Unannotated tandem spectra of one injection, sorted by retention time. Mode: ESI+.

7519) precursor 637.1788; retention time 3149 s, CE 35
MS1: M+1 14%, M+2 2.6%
strong (>30%): 301.1001 505.1214
medium (5-30%): 286.0826 619.4061
weak (<5%): 433.2568 618.3633

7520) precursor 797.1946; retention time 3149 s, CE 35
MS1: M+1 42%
strong (>30%): 271.0928 272.0826 519.1813 520.1792
medium (5-30%): 273.0673 521.1752 550.2487
weak (<5%): 261.1623 433.1485 434.1157 549.2448 652.2524 712.1804 780.1934

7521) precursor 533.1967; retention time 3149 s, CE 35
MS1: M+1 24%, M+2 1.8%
strong (>30%): 174.0186 298.9526 364.0018 472.4304 487.4977 498.5205 506.6143 515.4031 516.2015 524.8788
medium (5-30%): 239.8156 371.3807 493.4059 519.0261

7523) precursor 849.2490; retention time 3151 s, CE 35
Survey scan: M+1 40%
strong (>30%): 271.0815 519.1479 831.1575
medium (5-30%): 433.1515 520.2754 565.1978 583.2894 787.1904 813.2300
weak (<5%): 475.1324 601.2914 832.2362

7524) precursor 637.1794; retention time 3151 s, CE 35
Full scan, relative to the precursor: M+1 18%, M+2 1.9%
strong (>30%): 301.1028 505.1118
medium (5-30%): 286.1367
weak (<5%): 433.2380 618.3197 619.2980

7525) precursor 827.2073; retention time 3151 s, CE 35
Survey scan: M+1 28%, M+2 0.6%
strong (>30%): 271.0763 519.1894
medium (5-30%): 291.1283 433.2361 549.3201 579.2021 809.4662
weak (<5%): 301.2553 557.3030 561.1019 808.6981

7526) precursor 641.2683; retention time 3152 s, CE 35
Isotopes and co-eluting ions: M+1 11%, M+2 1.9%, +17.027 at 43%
strong (>30%): 465.4150 574.5743 609.3399 623.2711
medium (5-30%): 303.2017 304.2641 339.1578 483.3602 508.9626 559.6707 597.3305 605.0974 619.5293 631.9884

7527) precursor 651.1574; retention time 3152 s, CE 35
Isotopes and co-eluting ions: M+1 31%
strong (>30%): 271.0901 272.0838 273.0740 520.1816 521.2112
medium (5-30%): 519.3193 567.2393
weak (<5%): 434.1851 435.2869 475.1896 476.1392 566.1985 634.3964 635.3203

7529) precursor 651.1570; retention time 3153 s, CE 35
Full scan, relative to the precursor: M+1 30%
strong (>30%): 271.0844 519.1907
medium (5-30%): 433.1226 565.1112
weak (<5%): 403.2734 475.1516

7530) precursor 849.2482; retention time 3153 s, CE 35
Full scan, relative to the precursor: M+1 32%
strong (>30%): 271.0897 519.2282 831.3068
medium (5-30%): 433.1814 583.2894 787.2793
weak (<5%): 313.2017 565.3084 601.2601 813.2534 830.6886

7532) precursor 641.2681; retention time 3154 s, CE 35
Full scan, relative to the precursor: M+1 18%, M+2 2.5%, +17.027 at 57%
strong (>30%): 303.3387 465.3517 623.4090
medium (5-30%): 338.7783 427.2288 477.4809 479.1271 488.3839 544.0922 557.0566 590.0080 597.2970 599.4741 614.9659

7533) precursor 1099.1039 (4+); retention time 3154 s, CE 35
strong (>30%): 1053.3386 1132.8054 1138.9875 1168.0033 1185.6925 1191.6654 1235.3470 1278.0889 1327.0907 1364.8107 1407.4512
medium (5-30%): 980.6113 1072.2487 1161.9395

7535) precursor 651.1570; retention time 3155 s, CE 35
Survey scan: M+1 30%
strong (>30%): 271.0929 519.1550
medium (5-30%): 433.1023 565.0926
weak (<5%): 403.2371 475.2140

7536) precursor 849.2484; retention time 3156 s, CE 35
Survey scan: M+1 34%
strong (>30%): 271.0767 519.2333 831.2307
medium (5-30%): 583.2459 787.2470 813.1970
weak (<5%): 433.1169 475.1264 501.0415 565.2712 601.2048

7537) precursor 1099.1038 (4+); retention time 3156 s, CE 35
strong (>30%): 1053.2639 1132.8677 1167.9412 1185.5828 1235.3162 1278.0135 1326.9829 1364.7284 1407.4124
medium (5-30%): 980.6272 1072.1216 1138.8156 1191.6068 1227.0037

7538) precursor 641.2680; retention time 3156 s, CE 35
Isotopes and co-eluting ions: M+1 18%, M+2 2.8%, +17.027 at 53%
strong (>30%): 339.0307 465.3056 595.3174 597.5938 623.2864
medium (5-30%): 271.1215 550.4883 560.0400 603.6404 605.3646 609.4996 613.7496 622.3522 631.6595

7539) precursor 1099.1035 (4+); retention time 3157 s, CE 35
strong (>30%): 1053.2905 1133.0298 1139.0022 1168.1010 1185.9579 1191.8190 1235.4059 1278.1614 1327.1771 1364.9449 1407.6495
medium (5-30%): 980.6150 1072.3501 1162.1079

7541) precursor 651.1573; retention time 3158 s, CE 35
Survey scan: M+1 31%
strong (>30%): 271.1155 519.1658
medium (5-30%): 433.1649 565.1437
weak (<5%): 403.2875 475.1445

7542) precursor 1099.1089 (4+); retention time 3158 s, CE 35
strong (>30%): 1053.2517 1132.9136 1138.9817 1167.9921 1185.6442 1235.3481 1277.9645 1326.9945 1364.7328 1407.4557
medium (5-30%): 980.7151 1015.4412 1072.1436 1191.5667

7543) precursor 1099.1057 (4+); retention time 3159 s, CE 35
strong (>30%): 1053.5919 1133.1034 1168.1118 1185.7743 1191.7086 1235.4587 1278.2211 1327.2452 1364.9772 1407.5013
medium (5-30%): 980.6121 1072.3479 1139.2856 1408.1593

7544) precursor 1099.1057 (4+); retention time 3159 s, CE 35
strong (>30%): 1053.1041 1132.8370 1138.7834 1167.8096 1185.4280 1191.4597 1235.1445 1277.7640 1326.8488 1364.6016 1407.3440
medium (5-30%): 980.6320 1072.1392 1226.9993

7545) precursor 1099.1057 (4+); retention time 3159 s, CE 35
strong (>30%): 1053.5585 1133.3158 1139.0653 1168.3376 1185.9424 1235.3323 1278.3960 1327.3540 1364.7385 1365.3402 1407.6223
medium (5-30%): 980.6172 1072.5016 1235.9922

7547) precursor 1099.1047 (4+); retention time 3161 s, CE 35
strong (>30%): 1053.1886 1133.0906 1139.0078 1168.1208 1185.7964 1191.7957 1235.4570 1278.1985 1327.2694 1365.0853 1407.7194
medium (5-30%): 980.6248 1015.6454 1072.3220

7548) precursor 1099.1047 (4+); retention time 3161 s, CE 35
strong (>30%): 1053.0869 1132.8750 1167.8881 1185.3782 1235.1953 1277.9529 1326.8961 1364.5870 1407.3184
medium (5-30%): 980.5869 1015.3467 1138.9357 1191.4585 1226.7378

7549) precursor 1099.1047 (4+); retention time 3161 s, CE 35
strong (>30%): 1053.3672 1133.2284 1139.1481 1168.1926 1185.9717 1191.8950 1235.5696 1278.2611 1327.1790 1365.0902 1407.7684
medium (5-30%): 980.6150 1072.4744 1227.0502

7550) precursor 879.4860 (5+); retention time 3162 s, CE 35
strong (>30%): 790.1458 804.4568 818.4060 849.9526 917.4073 966.4109 995.5994 1015.4417 1023.8028 1053.2720 1095.2808
medium (5-30%): 821.7341 889.4612 926.7075

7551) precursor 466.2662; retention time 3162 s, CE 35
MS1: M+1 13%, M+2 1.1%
strong (>30%): 448.2815
medium (5-30%): 172.9181 257.3002 272.0950 287.1256 295.1179 370.2526 375.8684 382.3260 383.8054 407.3828 413.3257 422.2072 438.4135

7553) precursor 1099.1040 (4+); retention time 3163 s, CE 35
strong (>30%): 1053.1558 1132.7379 1167.8667 1185.5569 1191.5392 1235.1720 1277.9403 1326.8784 1364.6815 1407.3151
medium (5-30%): 893.6058 980.7410 1072.0496 1138.8674

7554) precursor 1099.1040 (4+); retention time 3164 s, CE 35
strong (>30%): 1053.6599 1133.2970 1139.2271 1168.3895 1185.9937 1235.5867 1278.1866 1327.0690 1327.7821 1365.0696 1407.4249 1408.0631
medium (5-30%): 1072.5392 1192.0868

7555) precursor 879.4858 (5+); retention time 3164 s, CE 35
strong (>30%): 818.3164 849.9483 966.5013 995.6374 1015.3931 1023.9062 1053.1929 1095.3369
medium (5-30%): 790.1568 804.4818 821.8445 889.3934 917.7989 926.7673

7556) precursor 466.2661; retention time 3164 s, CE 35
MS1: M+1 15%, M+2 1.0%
strong (>30%): 438.4626 448.2402
medium (5-30%): 222.8595 257.2486 269.2192 287.1992 294.6805 299.3322 330.7576 428.6574 431.2675 443.4286 449.1389 452.3591

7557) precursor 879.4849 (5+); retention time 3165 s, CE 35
strong (>30%): 818.5413 850.0338 966.6164 995.7286 1015.6644 1023.9807 1053.4702 1095.2251
medium (5-30%): 790.3212 804.4622 917.7063 926.8354 1055.9836 1095.9823

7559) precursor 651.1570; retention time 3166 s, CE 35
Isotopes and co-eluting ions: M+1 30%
strong (>30%): 271.0983 519.2175
medium (5-30%): 272.1086 520.1752 565.1206
weak (<5%): 403.2541 433.1208 475.1681

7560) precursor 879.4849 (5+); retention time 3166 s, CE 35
strong (>30%): 804.4918 818.8395 849.9932 917.5709 966.6337 995.7409 1015.5388 1023.9189 1053.3533 1095.3898
medium (5-30%): 790.2649 818.1933 821.7935 889.6786

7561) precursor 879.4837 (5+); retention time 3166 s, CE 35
strong (>30%): 818.3760 850.0157 917.6535 966.5904 995.6633 1015.6680 1023.7958 1095.7361
medium (5-30%): 549.2927 804.3617 1053.4985 1095.1047 1139.0861 1168.0269

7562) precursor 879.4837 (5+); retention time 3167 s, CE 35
strong (>30%): 818.3040 849.8378 917.4907 966.2954 995.4846 1015.5366 1023.7230 1095.0956
medium (5-30%): 549.2069 761.7911 785.5456 804.4715 861.3411 1053.3132

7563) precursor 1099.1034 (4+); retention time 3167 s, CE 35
strong (>30%): 1053.5415 1133.3123 1139.1122 1168.3287 1191.8984 1235.9934 1278.4333 1365.2638 1407.9916
medium (5-30%): 980.6328 1186.2676 1327.1740 1327.8263 1364.6080

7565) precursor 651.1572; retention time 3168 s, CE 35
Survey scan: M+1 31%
strong (>30%): 271.1179 519.1947
medium (5-30%): 272.1508 520.2776 565.1488
weak (<5%): 403.2354 433.1731 475.2015

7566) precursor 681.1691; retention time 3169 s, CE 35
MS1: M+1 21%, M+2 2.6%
strong (>30%): 301.1037 549.1851
medium (5-30%): 286.1738 595.1544
weak (<5%): 433.2048 463.1359 505.2434 662.3896

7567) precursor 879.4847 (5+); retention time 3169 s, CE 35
strong (>30%): 818.3757 850.0779 966.6692 995.6978 1015.6724 1023.9402 1053.3497 1095.5962
medium (5-30%): 804.6147 889.8404 917.4203 1072.3579 1094.8904 1139.1522

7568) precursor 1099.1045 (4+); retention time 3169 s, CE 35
strong (>30%): 1053.5483 1133.3318 1139.3220 1168.3782 1186.3009 1235.5088 1278.4800 1327.4865 1364.7252 1365.3557 1407.8790
medium (5-30%): 980.6865 1072.6278 1185.6567

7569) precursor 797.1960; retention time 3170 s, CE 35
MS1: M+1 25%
strong (>30%): 271.0696 519.1240
medium (5-30%): 261.0500 549.1464
weak (<5%): 403.2667 778.3589 779.3347

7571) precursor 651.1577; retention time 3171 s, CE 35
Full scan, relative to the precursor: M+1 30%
strong (>30%): 271.1107 519.1446
medium (5-30%): 272.1224 520.1253 565.1201
weak (<5%): 403.2716 433.1313 475.1541

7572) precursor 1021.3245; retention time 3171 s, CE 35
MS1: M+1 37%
strong (>30%): 519.2312 975.1700
medium (5-30%): 727.2493 813.2625 939.2976 957.3062
weak (<5%): 313.1985 432.9859 439.2276 543.1661 709.1454 921.2488 1002.5642

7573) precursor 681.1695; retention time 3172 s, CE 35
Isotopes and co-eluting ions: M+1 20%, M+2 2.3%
strong (>30%): 301.0766 549.1121
medium (5-30%): 286.1310 595.1098
weak (<5%): 433.2202 463.1521 505.1986 663.2711

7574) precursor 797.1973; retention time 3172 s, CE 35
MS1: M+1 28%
strong (>30%): 271.0558 519.1961
medium (5-30%): 549.1974 779.3854
weak (<5%): 261.1361 313.1097 403.1544 778.3449

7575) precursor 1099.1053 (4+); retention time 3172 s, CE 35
strong (>30%): 1053.6572 1133.3401 1139.2676 1168.3889 1186.2142 1192.0741 1235.7006 1278.4835 1327.4409 1365.3066 1408.0636
medium (5-30%): 980.6171 1185.5648 1407.3998

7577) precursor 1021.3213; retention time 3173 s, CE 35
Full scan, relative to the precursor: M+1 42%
strong (>30%): 519.1263 975.1763
medium (5-30%): 727.2860 813.2279 939.2933 957.2223
weak (<5%): 313.0720 561.2833 691.2153 709.3473 773.3345 1003.0166

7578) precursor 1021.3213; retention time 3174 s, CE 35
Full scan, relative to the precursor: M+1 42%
strong (>30%): 519.2263 975.2053
medium (5-30%): 727.2264 813.1530 939.2478 957.1603 976.3242
weak (<5%): 561.2292 773.1913

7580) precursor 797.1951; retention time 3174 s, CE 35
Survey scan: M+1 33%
strong (>30%): 271.0822 519.2076
medium (5-30%): 261.1460 403.2289 549.1131 778.3596
weak (<5%): 279.1082 313.1762 779.3766

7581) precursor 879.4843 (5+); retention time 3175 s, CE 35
strong (>30%): 301.1644 549.2165 790.0264 818.3145 849.9835 861.1519 889.4283 917.4219 966.5215 995.5933 1015.3967 1023.7330 1052.9934 1095.1829

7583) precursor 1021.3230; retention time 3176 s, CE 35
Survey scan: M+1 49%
strong (>30%): 519.1384 975.2357
medium (5-30%): 727.1351 813.2078 939.2986 957.3311
weak (<5%): 313.1490 379.1681 561.2122 691.2993 709.2499 921.3235

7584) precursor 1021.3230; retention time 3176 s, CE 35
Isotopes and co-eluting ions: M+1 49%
strong (>30%): 519.2479 975.1946
medium (5-30%): 813.2748 939.2385 957.2424
weak (<5%): 561.2374 691.2985 709.2841 727.2190 921.4098 976.3142

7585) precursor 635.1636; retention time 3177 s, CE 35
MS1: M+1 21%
strong (>30%): 255.0648 503.1531
medium (5-30%): 417.1985 598.3082 616.3334 617.3937
weak (<5%): 387.2894 459.2512 549.0927 599.3359

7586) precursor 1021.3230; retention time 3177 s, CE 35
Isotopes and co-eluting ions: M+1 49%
strong (>30%): 520.1973 976.1752 977.2395
medium (5-30%): 519.0699 521.2778 728.3352 814.2289 815.1741 891.0134 940.1903 941.3193 958.2711 959.1996
weak (<5%): 729.4283

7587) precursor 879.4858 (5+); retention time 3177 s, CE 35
strong (>30%): 301.1811 549.1385 818.4173 849.8150 861.2557 966.5140 995.5694 1023.7634 1053.0985 1095.1011
medium (5-30%): 821.5220 926.7635 1015.5497 1139.0446

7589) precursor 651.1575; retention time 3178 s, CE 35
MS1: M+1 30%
strong (>30%): 271.0830 519.1606
medium (5-30%): 433.1755 565.1041
weak (<5%): 403.1556 475.3143

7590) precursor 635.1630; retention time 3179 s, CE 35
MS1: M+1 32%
strong (>30%): 255.1114 503.1743
medium (5-30%): 417.1086 616.2951
weak (<5%): 387.2681 459.1750 549.2629 598.3278 617.2770

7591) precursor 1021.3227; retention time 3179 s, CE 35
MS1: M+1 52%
strong (>30%): 519.1672 975.2156
medium (5-30%): 727.2526 813.2654 939.2600 957.2380 976.2626
weak (<5%): 561.1525 691.3190 709.2238

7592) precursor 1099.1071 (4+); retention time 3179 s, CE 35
strong (>30%): 1053.2489 1132.8608 1167.9810 1185.5337 1191.6371 1235.3743 1277.9541 1327.0143 1364.7103 1407.4506
medium (5-30%): 980.5907 1015.5358 1072.1409 1138.8165

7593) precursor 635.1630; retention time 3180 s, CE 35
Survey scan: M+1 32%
strong (>30%): 255.1334 503.1961
medium (5-30%): 256.1697 504.2542
weak (<5%): 387.1577 417.1417 459.1955 549.1163 617.3073

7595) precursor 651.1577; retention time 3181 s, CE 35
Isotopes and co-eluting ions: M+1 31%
strong (>30%): 271.1296 519.1497
medium (5-30%): 433.1877 565.1985
weak (<5%): 403.3134 475.1732

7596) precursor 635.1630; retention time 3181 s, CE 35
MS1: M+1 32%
strong (>30%): 255.0967 503.1390
medium (5-30%): 417.1398 616.3569
weak (<5%): 387.2602 459.2152 549.1600 598.3495 617.3211

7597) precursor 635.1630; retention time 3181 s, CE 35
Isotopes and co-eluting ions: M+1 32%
strong (>30%): 255.0583 503.1760
medium (5-30%): 256.1655 504.1613
weak (<5%): 387.1574 417.0944 459.1801 549.1236 617.2866

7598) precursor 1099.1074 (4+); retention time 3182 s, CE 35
strong (>30%): 980.6211 1053.1643 1132.8956 1138.8815 1167.9343 1185.7141 1235.4310 1278.2217 1327.1272 1364.9036 1407.4821
medium (5-30%): 1015.5933 1072.3477 1191.5992

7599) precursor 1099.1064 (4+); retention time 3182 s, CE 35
strong (>30%): 1053.5748 1132.9894 1168.1353 1185.7620 1191.7074 1235.4822 1278.0938 1327.1869 1364.9242 1407.6122
medium (5-30%): 980.6304 1015.6450 1072.4357 1139.1594

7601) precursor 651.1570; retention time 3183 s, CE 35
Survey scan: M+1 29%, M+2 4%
strong (>30%): 271.1062 519.1854
medium (5-30%): 433.2060 565.1109
weak (<5%): 403.2869 475.1993

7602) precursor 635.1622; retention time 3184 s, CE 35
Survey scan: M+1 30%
strong (>30%): 255.1087 503.1813
medium (5-30%): 504.1417
weak (<5%): 256.1144 387.2042 417.1158 459.2205 549.0435

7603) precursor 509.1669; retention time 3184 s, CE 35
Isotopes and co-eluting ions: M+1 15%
strong (>30%): 463.4078 465.3851 490.3338 491.3943
medium (5-30%): 197.0725 261.0848 337.1454 385.2557 410.3907 452.4396 455.3597 468.1771 472.7265 492.0389

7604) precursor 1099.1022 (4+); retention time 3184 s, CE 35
strong (>30%): 1053.1790 1132.9294 1138.8572 1167.9486 1185.6747 1191.6097 1235.2467 1278.0076 1326.7987 1364.7062 1407.6017
medium (5-30%): 980.6267 1015.5425 1327.4529

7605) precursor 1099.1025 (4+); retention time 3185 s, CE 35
strong (>30%): 1053.5454 1072.3667 1132.8887 1139.0742 1168.0786 1278.1226 1327.3683 1364.8472 1407.5048
medium (5-30%): 980.5970 1185.5569 1191.6172 1235.1946 1235.8224

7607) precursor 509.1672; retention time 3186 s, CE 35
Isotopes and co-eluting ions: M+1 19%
strong (>30%): 491.2570
medium (5-30%): 243.0745 261.1478 271.2014 385.3002 405.3544 423.1006 426.8179 435.3315 458.5197 463.4504 465.5507 466.7636 500.9979

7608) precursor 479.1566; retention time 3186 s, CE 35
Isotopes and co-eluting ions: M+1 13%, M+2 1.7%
strong (>30%): 317.2843 331.2724
medium (5-30%): 347.2668 433.4406 434.2921 435.3924 449.0618 450.7343 451.8572 460.6785 461.3699
weak (<5%): 263.0180 342.2641 417.0269

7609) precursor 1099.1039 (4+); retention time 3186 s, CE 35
strong (>30%): 1053.2445 1132.9655 1167.9768 1185.7139 1191.7834 1235.4636 1278.1373 1327.3212 1365.0884 1407.5492
medium (5-30%): 980.6204 1072.3960 1139.0439 1364.4581

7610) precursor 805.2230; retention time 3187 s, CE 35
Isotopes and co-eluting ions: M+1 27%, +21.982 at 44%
strong (>30%): 271.1759 519.1890
medium (5-30%): 433.1988 557.3270 787.3214
weak (<5%): 475.2515 539.3359 561.2673 719.2761 786.5454

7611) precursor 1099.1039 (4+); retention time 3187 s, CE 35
strong (>30%): 1015.3743 1132.7839 1138.6206 1167.7849 1185.4727 1191.5227 1235.1053 1277.7544 1326.7650 1364.6428 1407.3334
medium (5-30%): 980.7365 1053.1157 1226.7943

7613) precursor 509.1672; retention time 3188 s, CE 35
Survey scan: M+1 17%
strong (>30%): 243.1303 261.2347 491.3410
medium (5-30%): 271.1178 273.1724 340.0352 408.4639 457.3003 463.4480 465.4826 472.3209 473.4291 481.8040 490.3558

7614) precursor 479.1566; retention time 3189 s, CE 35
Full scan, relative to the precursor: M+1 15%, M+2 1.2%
strong (>30%): 331.3157 347.0608
medium (5-30%): 317.1854 434.3248 435.3061 449.1088 451.2603 461.3081
weak (<5%): 335.0523 396.3964 397.4690 421.4418 433.1906 450.3810

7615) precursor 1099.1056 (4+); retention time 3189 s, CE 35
strong (>30%): 1132.6663 1138.7368 1167.7540 1191.3735 1235.0669 1277.8298 1326.8595 1364.4985 1407.2546
medium (5-30%): 822.5243 980.5623 1053.1028 1072.2190 1185.5557

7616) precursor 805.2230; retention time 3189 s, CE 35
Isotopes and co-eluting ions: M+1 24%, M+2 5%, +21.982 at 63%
strong (>30%): 271.0799 519.2260
medium (5-30%): 433.1695 557.3094
weak (<5%): 313.1015 349.3424 475.1448 539.4045 719.3250 787.3181

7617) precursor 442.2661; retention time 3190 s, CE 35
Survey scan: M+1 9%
strong (>30%): 173.9856 295.3463 308.3231 320.0399 321.3139 326.3738 366.2861 368.8212 372.3744 383.1158 397.1237 399.4757 414.0620 424.5138

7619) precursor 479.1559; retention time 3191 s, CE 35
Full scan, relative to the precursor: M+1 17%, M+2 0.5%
strong (>30%): 331.2648 347.1150 449.1271
medium (5-30%): 313.0460 317.2556 434.4663 435.4360 443.3037 462.2563
weak (<5%): 237.0085 247.1472 364.3664 394.3818 460.3257

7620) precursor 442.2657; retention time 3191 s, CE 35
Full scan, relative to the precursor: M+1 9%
strong (>30%): 236.1484 240.8413 278.9865 319.3529 321.0772 338.7767 353.4338 369.0378 380.4200 384.1665 394.2366 397.9816 412.1841 424.3508

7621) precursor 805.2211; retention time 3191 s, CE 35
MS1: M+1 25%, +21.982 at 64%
strong (>30%): 271.0202 519.1335
medium (5-30%): 433.1249 557.2982
weak (<5%): 367.1140 475.1681 539.3300 787.1389

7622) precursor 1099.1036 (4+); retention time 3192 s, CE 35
strong (>30%): 980.6118 1052.9722 1072.1561 1132.7358 1138.6644 1167.6887 1185.4382 1191.3231 1235.0022 1277.9358 1326.7933 1364.4655 1407.1383
medium (5-30%): 1226.7158

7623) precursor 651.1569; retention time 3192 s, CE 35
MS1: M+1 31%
strong (>30%): 271.0929 272.1029 273.1521 520.2388 521.1967
medium (5-30%): 519.1314 566.2190 567.1956 635.3145
weak (<5%): 434.2314 435.2930 476.3315 477.4030 634.2574

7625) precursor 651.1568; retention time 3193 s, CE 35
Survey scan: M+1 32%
strong (>30%): 271.0981 519.1540
medium (5-30%): 272.2097 520.1544 565.1085
weak (<5%): 403.2701 433.1249 475.1908

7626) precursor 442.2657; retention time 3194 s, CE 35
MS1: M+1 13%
strong (>30%): 173.1466 289.9677 368.1299 384.4442 385.7543 395.9056 399.4092 400.3672 412.3792 424.3201 433.3885

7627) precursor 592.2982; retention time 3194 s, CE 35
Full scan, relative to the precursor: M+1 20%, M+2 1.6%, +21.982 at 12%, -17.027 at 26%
strong (>30%): 219.1451 320.9832 411.2078 548.4060 573.6828 574.5097 575.4378
medium (5-30%): 210.0777 508.4155 530.5685 556.4599 557.3384 560.2551 582.8365

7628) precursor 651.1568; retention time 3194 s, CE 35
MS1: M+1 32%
strong (>30%): 271.1072 272.1183 520.1718 521.2097
medium (5-30%): 273.1416 519.1419 567.1954
weak (<5%): 404.1508 434.1302 476.2189 477.2894 565.3880 566.0824 635.3278

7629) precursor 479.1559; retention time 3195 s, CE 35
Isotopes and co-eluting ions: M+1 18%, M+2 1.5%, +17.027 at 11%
strong (>30%): 331.1896 436.3839 462.2487 463.4377
medium (5-30%): 315.2104 322.2335 325.3542 332.1543 343.3990 347.1118 418.2067 435.2062 450.1112 471.0241

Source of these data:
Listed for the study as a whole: Petroselinum crispum, blank sample
Instrument: LTQ-FT (Thermo Fisher Scientific)
Sample: treatment: cultivation shelf grown; organism: Petroselinum crispum; cultivar: Paramount
Dataset: LC-MS analysis of parsley
